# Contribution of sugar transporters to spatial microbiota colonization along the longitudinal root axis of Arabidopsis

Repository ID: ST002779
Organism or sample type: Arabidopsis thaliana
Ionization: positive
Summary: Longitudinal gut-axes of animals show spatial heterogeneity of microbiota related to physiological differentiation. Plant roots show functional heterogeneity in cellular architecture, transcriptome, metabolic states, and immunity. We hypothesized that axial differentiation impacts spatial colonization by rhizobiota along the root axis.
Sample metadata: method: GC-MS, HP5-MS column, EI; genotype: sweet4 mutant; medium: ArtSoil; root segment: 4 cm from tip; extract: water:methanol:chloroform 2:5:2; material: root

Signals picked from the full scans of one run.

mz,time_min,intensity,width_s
489.1,22.15,2.0e3,2
413.0,22.15,1.9e3,2
235.0,22.15,1.9e3,2
325.9,22.15,1.7e3,2
504.2,22.15,8.4e3,2
475.0,22.15,2.5e3,2
403.0,22.15,2.4e3,2
271.0,22.17,2.5e3,4
157.0,22.17,1.8e3,10
361.2,22.18,1.1e4,2
299.0,22.18,7.1e3,2
231.1,22.18,2.9e3,2
169.0,22.18,1.4e4,2
315.1,22.18,1.3e4,2
230.1,22.18,8.3e3,2
258.1,22.18,4.6e3,2
243.1,22.18,4.3e3,2
236.1,22.18,3.0e3,2
211.0,22.18,2.8e3,3
259.0,22.18,1.9e3,3
382.1,22.19,1.9e3,2
467.5,22.31,2.1e3,2
378.2,22.42,2.7e3,2
361.1,22.43,2.0e3,2
67.0,22.66,2.9e3,64
169.0,22.74,3.9e3,2
243.0,22.74,3.5e3,2
232.0,22.74,2.5e3,3
157.0,22.74,1.8e3,3
361.2,22.75,1.0e4,2
129.0,22.75,6.5e3,14
264.1,22.75,4.7e3,2
271.1,22.75,3.1e3,2
305.1,22.75,1.9e3,2
219.0,22.75,2.9e3,4
155.0,22.76,1.9e3,4
232.1,22.84,2.4e3,3
415.0,22.87,5.0e3,2
265.0,22.87,4.1e3,4
205.0,22.87,3.8e3,3
325.0,22.87,3.4e3,2
145.0,22.87,3.0e3,3
315.0,22.87,2.4e3,7
341.0,22.87,1.3e4,3
267.0,22.87,7.9e3,3
401.0,22.87,4.1e3,2
399.0,22.87,1.9e3,3
503.2,22.87,1.0e4,2
369.1,22.87,7.7e3,2
505.2,22.87,4.7e3,2
343.0,22.87,4.2e3,3
403.0,22.87,2.1e3,3
280.1,22.87,1.9e3,2
206.0,22.87,1.8e3,1
417.0,22.87,1.7e3,3
279.0,22.88,3.0e3,2
328.0,22.88,2.6e3,5
339.0,22.88,2.4e3,2
87.0,22.88,2.2e3,153
475.0,22.88,1.7e3,2
297.1,23.05,1.5e4,2
482.4,23.13,2.2e3,2
297.1,23.20,6.4e3,2
232.0,23.20,4.1e3,2
213.1,23.31,4.1e3,2
203.1,23.31,3.9e3,2
123.1,23.31,3.4e3,3
175.1,23.31,2.7e3,2
315.1,23.31,2.6e3,4
137.1,23.31,2.3e3,3
472.4,23.32,8.7e3,2
121.1,23.32,8.4e3,2
367.3,23.32,8.2e3,2
107.1,23.32,8.0e3,2
105.0,23.32,6.8e3,3
161.1,23.32,6.5e3,2
91.0,23.32,5.7e3,3
93.0,23.32,4.7e3,3
160.1,23.32,4.6e3,2
173.1,23.32,4.3e3,2
120.0,23.32,3.8e3,3
157.0,23.32,3.0e3,3
106.0,23.32,2.9e3,3
158.0,23.32,2.5e3,3
122.0,23.32,2.4e3,2
162.1,23.32,2.2e3,2
171.0,23.32,1.7e3,3
95.1,23.32,9.9e3,3
145.1,23.32,8.4e3,2
119.1,23.32,8.1e3,3
81.1,23.32,7.8e3,3
255.1,23.32,7.8e3,3
163.1,23.32,6.5e3,3
159.1,23.32,6.5e3,2
71.1,23.32,6.3e3,3
109.1,23.32,6.2e3,3
342.3,23.32,5.9e3,2
130.0,23.32,5.3e3,3
143.0,23.32,4.7e3,3
261.2,23.32,4.4e3,2
146.1,23.32,3.7e3,2
111.1,23.32,3.6e3,3
189.1,23.32,3.3e3,3
215.1,23.32,2.8e3,3
457.4,23.32,2.4e3,2
201.1,23.32,2.4e3,2
197.0,23.32,2.3e3,4
108.1,23.32,2.3e3,2
151.0,23.32,2.1e3,5
136.0,23.32,2.1e3,3
247.1,23.32,2.0e3,2
174.0,23.32,1.8e3,2
128.0,23.32,1.8e3,4
118.0,23.32,1.8e3,3
289.2,23.32,1.8e3,2
199.1,23.32,2.0e3,2
144.0,23.32,1.9e3,2
185.1,23.32,1.8e3,2
273.2,23.32,1.7e3,2
94.0,23.32,1.7e3,3
155.0,23.33,2.9e3,3
229.1,23.33,1.7e3,3
232.1,23.33,4.8e3,3
259.1,23.33,3.1e3,3
271.0,23.33,1.7e3,3
257.1,23.33,6.0e3,2
204.1,23.33,5.4e3,8
243.1,23.33,2.6e3,3
233.1,23.33,2.6e3,3
258.1,23.34,5.4e3,2
361.2,23.34,3.2e3,2
169.0,23.34,2.4e3,4
164.0,23.51,1.7e3,3
119.0,23.51,1.0e4,3
139.1,23.51,6.8e3,2
173.1,23.51,5.2e3,2
123.1,23.51,4.6e3,2
132.0,23.51,3.7e3,3
243.1,23.51,3.4e3,2
185.1,23.51,3.3e3,2
171.1,23.51,3.0e3,2
352.3,23.51,2.7e3,2
175.0,23.51,2.6e3,2
214.1,23.51,2.6e3,2
110.1,23.51,2.1e3,3
94.0,23.51,2.0e3,3
81.1,23.51,1.3e4,2
159.1,23.51,1.1e4,2
145.1,23.51,1.0e4,2
95.1,23.51,8.5e3,3
93.0,23.51,7.4e3,2
379.3,23.51,7.0e3,2
121.1,23.51,7.0e3,2
91.0,23.51,6.8e3,3
213.1,23.51,6.6e3,2
351.3,23.51,6.4e3,2
67.0,23.51,6.3e3,3
143.0,23.51,5.9e3,2
161.1,23.51,5.8e3,2
157.0,23.51,4.8e3,2
120.0,23.51,4.5e3,2
199.1,23.51,3.8e3,2
271.2,23.51,3.6e3,2
197.1,23.51,3.4e3,4
146.1,23.51,3.4e3,2
211.1,23.51,3.4e3,3
189.1,23.51,3.4e3,3
82.1,23.51,3.2e3,3
241.1,23.51,3.1e3,2
137.1,23.51,2.9e3,3
70.1,23.51,2.8e3,4
344.2,23.51,2.7e3,2
229.1,23.51,2.3e3,2
136.0,23.51,1.8e3,4
273.2,23.51,1.7e3,2
92.0,23.51,1.7e3,3
97.1,23.52,9.3e3,3
107.1,23.52,9.3e3,2
105.0,23.52,8.8e3,3
355.3,23.52,8.5e3,2
109.1,23.52,6.3e3,2
130.1,23.52,5.7e3,3
215.1,23.52,5.4e3,2
354.3,23.52,4.2e3,2
155.0,23.52,3.6e3,3
158.1,23.52,3.4e3,3
372.2,23.52,3.4e3,2
160.1,23.52,3.2e3,2
201.1,23.52,2.8e3,2
228.1,23.52,2.8e3,2
227.1,23.52,2.4e3,3
144.0,23.52,2.3e3,2
108.0,23.52,2.2e3,3
469.4,23.52,2.1e3,2
295.2,23.52,2.0e3,2
122.1,23.52,1.8e3,2
212.1,23.52,1.7e3,2
343.1,23.52,4.3e3,3
239.1,23.52,3.5e3,3
187.1,23.52,2.5e3,2
